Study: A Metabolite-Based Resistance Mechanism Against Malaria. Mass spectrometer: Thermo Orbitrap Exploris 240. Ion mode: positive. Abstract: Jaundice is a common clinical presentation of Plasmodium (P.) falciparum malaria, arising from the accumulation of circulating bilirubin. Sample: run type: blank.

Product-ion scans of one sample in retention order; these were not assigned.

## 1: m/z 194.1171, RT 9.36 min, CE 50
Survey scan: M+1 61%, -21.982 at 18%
Product m/z	relative abundance
135.044	10000
194.117	6128
58.065	2751
107.049	1992
83.106	624

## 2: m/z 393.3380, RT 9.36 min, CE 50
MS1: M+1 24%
Product m/z	relative abundance
322.254	10000
251.166	3347
326.328	2627
358.959	2456

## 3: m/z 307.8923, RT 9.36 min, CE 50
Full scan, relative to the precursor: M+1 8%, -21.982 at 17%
Product m/z	relative abundance
90.977	10000
301.163	7725
89.166	7676
153.990	7266
55.138	6890
62.849	6816
107.425	6255
116.517	6099
80.459	5991

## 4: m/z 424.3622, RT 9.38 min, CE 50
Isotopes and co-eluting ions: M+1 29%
Product m/z	relative abundance
104.110	10000
59.934	9043
182.956	8770
81.465	8555

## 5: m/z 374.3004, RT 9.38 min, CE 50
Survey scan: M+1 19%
Product m/z	relative abundance
339.184	10000
94.866	7710
89.927	7632

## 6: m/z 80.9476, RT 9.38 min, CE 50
Product m/z	relative abundance
70.447	10000
47.033	9463
54.209	8921
63.011	8896
77.999	8745
77.244	8403
57.729	8262

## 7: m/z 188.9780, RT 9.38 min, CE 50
Product m/z	relative abundance
95.006	10000
47.239	9214
65.115	8872
89.978	7803
53.328	7773

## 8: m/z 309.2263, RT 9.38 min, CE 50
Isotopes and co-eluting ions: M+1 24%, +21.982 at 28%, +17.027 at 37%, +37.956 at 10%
Product m/z	relative abundance
59.049	10000
63.795	6128
131.143	4900
78.422	4805
121.609	4785
54.582	4731
70.526	4717

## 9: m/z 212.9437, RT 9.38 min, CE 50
Product m/z	relative abundance
164.115	10000
56.725	8613
84.574	8599

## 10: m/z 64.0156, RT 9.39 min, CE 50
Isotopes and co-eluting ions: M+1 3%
Product m/z	relative abundance
53.450	10000
49.418	9033
52.700	8115
56.319	8115

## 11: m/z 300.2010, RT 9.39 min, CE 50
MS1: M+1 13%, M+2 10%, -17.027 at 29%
Product m/z	relative abundance
69.543	10000
62.644	8501
59.080	8389
51.191	8101
176.868	8003
168.336	7700

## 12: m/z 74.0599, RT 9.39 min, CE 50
Product m/z	relative abundance
46.065	10000
74.060	816
